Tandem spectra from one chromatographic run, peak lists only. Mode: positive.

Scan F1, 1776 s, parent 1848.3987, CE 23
263.137	87
730.234	99
1260.494	97
1759.695	100

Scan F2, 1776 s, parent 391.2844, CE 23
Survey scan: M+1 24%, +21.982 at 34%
50.147	80
51.632	93
52.944	91
63.152	98
66.358	85
69.589	75
80.272	77
90.302	100
162.627	88
197.395	85
225.568	86
289.441	91
342.801	87

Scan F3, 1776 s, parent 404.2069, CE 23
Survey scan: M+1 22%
51.111	91
52.560	84
74.826	93
80.548	83
88.680	75
98.091	78
111.982	100
121.919	76
127.768	78

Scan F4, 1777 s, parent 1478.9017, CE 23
208.068	89
216.749	79
231.857	90
454.929	91
718.844	75
979.992	100

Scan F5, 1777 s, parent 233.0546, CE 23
153.044	14
166.041	14
180.040	13
231.203	14
233.054	100

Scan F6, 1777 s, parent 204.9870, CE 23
88.978	13
120.013	9
164.961	10
204.987	100

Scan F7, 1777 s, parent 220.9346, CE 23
53.994	20
84.041	19
90.977	100
90.980	21
147.063	20

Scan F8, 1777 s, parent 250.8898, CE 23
91.912	87
99.070	84
101.080	92
132.006	100
176.193	96
180.841	87
204.018	92

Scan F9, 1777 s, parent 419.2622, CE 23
81.881	90
87.023	100
191.195	93
200.063	76
210.783	86
210.885	87
236.877	89
394.868	87

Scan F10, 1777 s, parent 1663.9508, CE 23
166.971	80
182.511	97
247.224	83
538.048	89
571.156	82
1021.958	100
1504.031	87

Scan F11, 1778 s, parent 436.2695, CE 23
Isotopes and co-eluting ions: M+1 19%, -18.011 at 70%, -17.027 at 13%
73.076	83
127.031	94
150.965	74
277.804	76
280.161	100
289.923	72

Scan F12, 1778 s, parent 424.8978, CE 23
181.965	100
416.243	90

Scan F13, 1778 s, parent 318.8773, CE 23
84.599	100
100.267	81
115.820	80
147.208	93

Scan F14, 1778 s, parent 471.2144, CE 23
229.235	14
229.249	17
234.996	18
243.027	15
300.119	16
306.116	18
365.862	17
409.835	18
471.213	100

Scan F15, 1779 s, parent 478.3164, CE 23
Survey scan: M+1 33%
66.950	77
201.879	97
323.129	87
420.095	90
430.958	94
458.405	100
464.400	89

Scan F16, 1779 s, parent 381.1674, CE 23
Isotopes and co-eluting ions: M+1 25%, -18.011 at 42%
51.624	9
74.085	7
76.249	7
129.769	8
147.609	8
153.649	8
191.333	7
312.860	7
381.167	100

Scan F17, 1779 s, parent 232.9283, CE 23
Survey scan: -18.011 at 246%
52.940	69
65.916	73
78.071	72
80.078	75
88.978	100
151.879	91
165.125	66
228.014	71

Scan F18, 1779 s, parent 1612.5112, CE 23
185.328	76
198.336	78
203.106	97
205.521	84
241.307	79
367.484	74
388.943	85
398.580	79
442.505	77
708.666	100
979.156	83

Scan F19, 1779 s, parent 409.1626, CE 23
50.964	29
51.948	33
101.090	28
123.946	26
409.163	100

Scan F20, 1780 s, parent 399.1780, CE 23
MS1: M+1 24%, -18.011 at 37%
51.990	2
202.065	5
288.253	2
376.730	3
399.178	100

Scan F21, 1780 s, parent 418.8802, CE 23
51.018	80
70.895	69
164.155	72
170.043	87
216.757	67
350.890	100

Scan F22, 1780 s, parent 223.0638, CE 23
76.909	16
96.975	17
147.105	22
200.996	19
202.089	36
223.064	100

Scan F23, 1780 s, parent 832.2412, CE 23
107.967	9
169.944	10
202.089	14
221.085	19
239.096	14
271.115	9
281.052	11
299.062	31
355.070	100
359.028	12
415.037	11
429.089	10
732.232	8
795.839	9

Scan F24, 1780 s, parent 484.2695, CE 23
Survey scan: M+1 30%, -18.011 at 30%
57.065	46
61.085	49
103.066	53
146.083	45
188.186	48
249.769	51
266.258	49
281.917	51
430.302	46
484.275	100

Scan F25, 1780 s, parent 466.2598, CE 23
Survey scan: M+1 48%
201.800	50
202.066	100
296.684	53
414.762	50

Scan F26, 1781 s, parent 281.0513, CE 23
50.038	42
78.056	44
281.051	100

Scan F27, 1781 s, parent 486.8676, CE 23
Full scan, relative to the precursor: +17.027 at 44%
117.124	93
125.883	84
131.088	98
155.899	84
170.134	83
214.790	100

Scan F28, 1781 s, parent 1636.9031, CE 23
162.971	81
165.956	76
170.288	85
190.469	88
208.165	74
305.366	100
534.149	78
739.348	86
856.051	85
973.206	80
1025.460	94
1157.186	99
1205.677	86

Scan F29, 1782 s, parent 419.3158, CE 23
59.101	75
59.827	100
66.555	68
73.656	85
102.664	76
131.960	87
184.668	83
248.187	91
307.232	72

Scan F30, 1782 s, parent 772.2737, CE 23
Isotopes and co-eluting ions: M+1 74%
90.945	63
91.983	67
107.967	100
228.936	71
282.155	70
432.404	72
638.086	73

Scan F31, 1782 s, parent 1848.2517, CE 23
202.089	100
223.471	60
246.148	60
307.435	65
356.665	65
461.258	67
844.253	62
855.513	66
940.291	68
1509.574	64

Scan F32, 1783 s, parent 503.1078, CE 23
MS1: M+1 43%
93.081	21
149.045	33
167.056	50
202.088	24
206.817	23
281.051	36
299.062	94
359.028	31
392.240	27
415.037	100
429.808	26
492.126	28
503.107	27

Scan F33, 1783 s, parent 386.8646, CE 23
58.065	84
121.142	88
134.066	85
138.821	100
147.945	89
253.164	94
324.995	94

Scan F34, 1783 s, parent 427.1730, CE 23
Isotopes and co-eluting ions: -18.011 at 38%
67.981	13
80.897	13
82.937	16
102.125	14
204.020	15
213.100	14
215.255	12
301.186	13
384.986	14
427.172	100

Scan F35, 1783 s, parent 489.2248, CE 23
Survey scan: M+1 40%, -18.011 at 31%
72.052	6
82.997	6
100.132	7
240.930	7
327.402	7
328.256	6
341.907	6
489.225	100

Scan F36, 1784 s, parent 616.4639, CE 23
170.203	99
186.025	99
248.780	100
278.995	96
420.743	92

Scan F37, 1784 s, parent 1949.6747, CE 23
200.865	78
413.522	82
513.009	82
514.411	91
634.491	100
642.087	93
955.960	84
1125.727	100

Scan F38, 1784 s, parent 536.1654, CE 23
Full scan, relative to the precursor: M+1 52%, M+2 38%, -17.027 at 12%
63.066	26
111.009	27
118.151	28
222.104	26
281.052	30
299.062	100
327.820	30
342.294	27
401.873	33
415.037	65
472.777	25
472.994	27
503.107	38

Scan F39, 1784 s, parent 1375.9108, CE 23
302.127	88
448.861	92
663.443	93
666.511	93
993.492	100

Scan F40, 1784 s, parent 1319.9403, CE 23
188.886	54
202.089	100
232.207	59
305.757	51
355.125	53
360.423	48
469.932	56
524.311	49

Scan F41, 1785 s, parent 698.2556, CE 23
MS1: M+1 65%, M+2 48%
144.115	44
188.189	42
221.085	90
225.043	55
234.935	42
239.095	100
295.103	71
299.061	75
321.886	46
369.122	79
414.134	47
464.010	48
513.481	43
683.346	48

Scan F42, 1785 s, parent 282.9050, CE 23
51.010	86
66.975	81
78.067	73
123.119	86
151.826	77
165.994	73
233.055	76
253.045	100

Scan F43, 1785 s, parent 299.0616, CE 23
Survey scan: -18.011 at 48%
68.042	100
101.112	95
113.049	91
125.830	100
299.064	99

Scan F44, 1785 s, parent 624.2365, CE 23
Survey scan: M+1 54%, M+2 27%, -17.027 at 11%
319.322	92
361.928	83
509.594	90
518.767	100

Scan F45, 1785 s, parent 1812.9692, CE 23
217.813	87
243.519	94
360.534	95
1098.215	100

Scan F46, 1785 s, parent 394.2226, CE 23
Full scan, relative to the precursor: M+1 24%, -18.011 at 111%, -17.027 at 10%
62.094	97
79.004	100
146.056	98
228.053	92
242.072	90

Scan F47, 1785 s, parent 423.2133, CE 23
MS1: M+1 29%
52.076	7
80.878	7
111.088	7
134.939	7
135.904	6
173.107	7
423.213	100

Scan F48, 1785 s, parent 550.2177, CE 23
68.060	85
70.982	79
71.907	100
288.318	89
426.395	89
467.957	100

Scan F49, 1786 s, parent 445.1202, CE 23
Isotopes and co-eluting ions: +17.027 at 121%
86.954	50
123.873	46
210.793	45
264.757	55
359.028	100

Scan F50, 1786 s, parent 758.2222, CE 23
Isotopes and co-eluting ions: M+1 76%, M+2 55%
149.045	10
167.056	11
202.089	7
221.084	13
225.043	10
239.095	15
281.051	25
295.103	6
299.062	100
355.070	44
359.028	39
415.037	34
429.088	53
503.107	60

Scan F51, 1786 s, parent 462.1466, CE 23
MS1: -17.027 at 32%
148.847	98
171.082	99
231.965	100
275.885	95

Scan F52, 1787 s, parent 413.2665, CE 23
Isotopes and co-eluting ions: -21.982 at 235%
120.162	21
165.971	22
318.715	24
363.338	22
413.266	100

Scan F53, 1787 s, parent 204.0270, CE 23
46.050	11
82.044	11
114.865	12
204.027	100

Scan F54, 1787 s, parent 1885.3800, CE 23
169.502	64
202.089	100
205.422	64
598.021	69
1028.436	68
1862.052	81

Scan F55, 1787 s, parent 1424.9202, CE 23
409.392	83
421.351	85
639.959	85
1163.082	100

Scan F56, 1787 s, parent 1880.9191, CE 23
254.883	64
259.840	77
390.522	63
490.590	66
564.963	66
711.690	68
836.474	67
881.393	67
910.552	64
1014.581	61
1320.907	64
1657.643	65
1664.729	73
1767.720	100

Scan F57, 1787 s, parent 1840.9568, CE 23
182.923	83
213.157	73
242.086	87
260.749	84
371.171	87
400.125	71
411.821	82
624.281	76
1217.892	75
1263.779	77
1345.478	83
1401.425	92
1474.082	72
1641.676	100

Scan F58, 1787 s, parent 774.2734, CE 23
98.974	66
107.967	100
121.851	66
151.084	61
159.012	58
577.210	57

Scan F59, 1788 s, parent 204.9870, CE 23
76.964	10
84.960	11
88.978	11
204.987	100

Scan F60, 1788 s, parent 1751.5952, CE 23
153.608	77
177.068	63
230.611	69
492.433	69
601.895	74
870.014	84
1417.784	83
1608.131	100

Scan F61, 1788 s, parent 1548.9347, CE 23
157.648	80
226.642	85
253.324	100
318.499	81
429.594	100
536.280	86
602.007	100
642.502	95
666.544	99
1106.516	92
1116.221	100

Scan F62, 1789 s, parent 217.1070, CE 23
70.012	18
90.048	15
126.981	17
217.107	100

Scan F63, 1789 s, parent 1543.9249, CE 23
229.382	80
234.006	73
252.565	78
319.733	85
336.936	90
592.274	93
611.092	100
966.554	90
1032.272	87
1438.758	96

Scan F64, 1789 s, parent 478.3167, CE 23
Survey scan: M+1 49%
113.024	100
165.070	94
256.927	92
370.351	95

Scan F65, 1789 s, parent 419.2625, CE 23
90.032	99
156.901	80
172.819	97
197.976	80
290.748	100
316.056	91
320.783	81
325.400	75
350.889	97
376.425	84
395.476	83

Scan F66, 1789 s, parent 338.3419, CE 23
91.035	31
202.066	54
256.995	29
260.997	31
273.867	27
321.943	33
334.859	28
338.342	100

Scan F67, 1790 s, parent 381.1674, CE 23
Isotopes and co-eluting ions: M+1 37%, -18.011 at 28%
89.088	6
114.842	6
117.050	7
164.125	6
216.082	6
258.772	6
312.860	9
361.777	7
381.167	100

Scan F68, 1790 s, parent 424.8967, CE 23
141.163	83
142.104	84
150.829	94
181.219	100

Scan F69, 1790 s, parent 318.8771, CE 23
88.978	100
150.192	83
167.002	87
176.929	79
196.006	87
268.201	85

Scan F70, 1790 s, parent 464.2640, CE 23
124.036	68
160.810	100
270.165	87
370.185	73
455.867	65

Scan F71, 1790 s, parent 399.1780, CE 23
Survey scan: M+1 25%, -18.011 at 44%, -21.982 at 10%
73.024	2
112.865	2
176.031	2
237.729	2
376.657	2
399.177	100

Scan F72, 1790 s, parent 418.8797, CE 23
55.385	80
81.254	89
86.258	81
98.797	78
108.745	100
120.162	81
147.643	88
226.308	86
331.800	97

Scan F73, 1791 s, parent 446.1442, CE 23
89.906	95
104.871	98
267.821	100
411.826	92

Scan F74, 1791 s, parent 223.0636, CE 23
51.043	14
223.063	100

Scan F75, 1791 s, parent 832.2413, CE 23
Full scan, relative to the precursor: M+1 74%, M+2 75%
87.075	12
225.078	11
239.095	16
281.051	15
299.062	34
352.222	11
355.069	100
363.111	14
396.337	10
398.490	13
415.036	12
696.179	13

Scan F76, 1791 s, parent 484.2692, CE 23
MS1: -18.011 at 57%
88.978	100
369.406	82
371.458	78
401.329	81
471.077	88

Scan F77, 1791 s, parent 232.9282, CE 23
127.130	100
222.805	83
229.245	88

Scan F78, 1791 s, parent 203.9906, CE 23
87.863	12
105.924	10
176.199	11
203.991	100

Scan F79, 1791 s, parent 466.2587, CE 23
53.932	92
54.004	100
130.070	94
151.853	91
284.953	90

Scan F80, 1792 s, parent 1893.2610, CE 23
338.583	92
386.988	78
517.783	89
523.762	92
566.951	93
723.657	100
727.310	89
750.258	84
772.324	87

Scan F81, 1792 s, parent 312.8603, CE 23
62.010	33
80.090	33
103.925	36
123.014	38
182.902	100
186.224	27
187.079	36
312.861	47

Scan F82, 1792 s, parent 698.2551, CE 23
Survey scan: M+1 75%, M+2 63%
81.020	98
93.017	100
97.108	88
178.227	87
564.914	96
620.740	97

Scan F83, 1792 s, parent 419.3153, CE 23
67.915	71
115.007	74
202.066	100
230.891	69
249.798	83
282.904	81
330.265	77

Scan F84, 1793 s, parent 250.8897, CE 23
117.091	100
122.033	54
135.080	86
154.135	70

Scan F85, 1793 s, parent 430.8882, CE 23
90.972	38
96.875	42
112.954	45
174.992	43
182.154	45
358.078	49
361.026	100

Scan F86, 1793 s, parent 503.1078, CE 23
62.984	25
149.045	42
167.055	41
196.196	23
281.050	31
299.061	100
415.037	42

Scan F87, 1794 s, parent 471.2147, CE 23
60.082	21
61.946	21
71.936	22
133.926	24
190.208	20
209.757	20
392.958	22
471.213	100

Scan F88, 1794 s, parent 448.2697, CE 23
52.367	85
52.498	100
54.935	86
61.746	85
64.531	81
67.385	83
74.669	91
94.277	81
97.791	97
175.618	86

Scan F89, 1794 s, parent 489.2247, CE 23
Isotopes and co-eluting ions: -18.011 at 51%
74.936	6
94.029	7
336.260	6
489.225	100

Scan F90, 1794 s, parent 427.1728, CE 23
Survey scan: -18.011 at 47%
77.048	19
89.995	18
95.109	23
137.911	23
194.921	19
427.172	100

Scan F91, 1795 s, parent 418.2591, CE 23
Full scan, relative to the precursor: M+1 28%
64.043	100
114.135	89
114.963	94
146.147	96
234.950	92

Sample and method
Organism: Homo sapiens
Mass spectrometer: Thermo Orbitrap Exploris 240
Study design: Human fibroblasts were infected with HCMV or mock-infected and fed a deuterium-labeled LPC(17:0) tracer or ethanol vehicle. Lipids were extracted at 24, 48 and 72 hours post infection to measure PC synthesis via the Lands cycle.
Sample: material: cultured fibroblast cells; time: 24 hours post infection; strain: HFF-hTERT fibroblasts; treatment: HCMV infection (TB40/E-GFP); sample source: Primary human fibroblast cells (HFF)
Title: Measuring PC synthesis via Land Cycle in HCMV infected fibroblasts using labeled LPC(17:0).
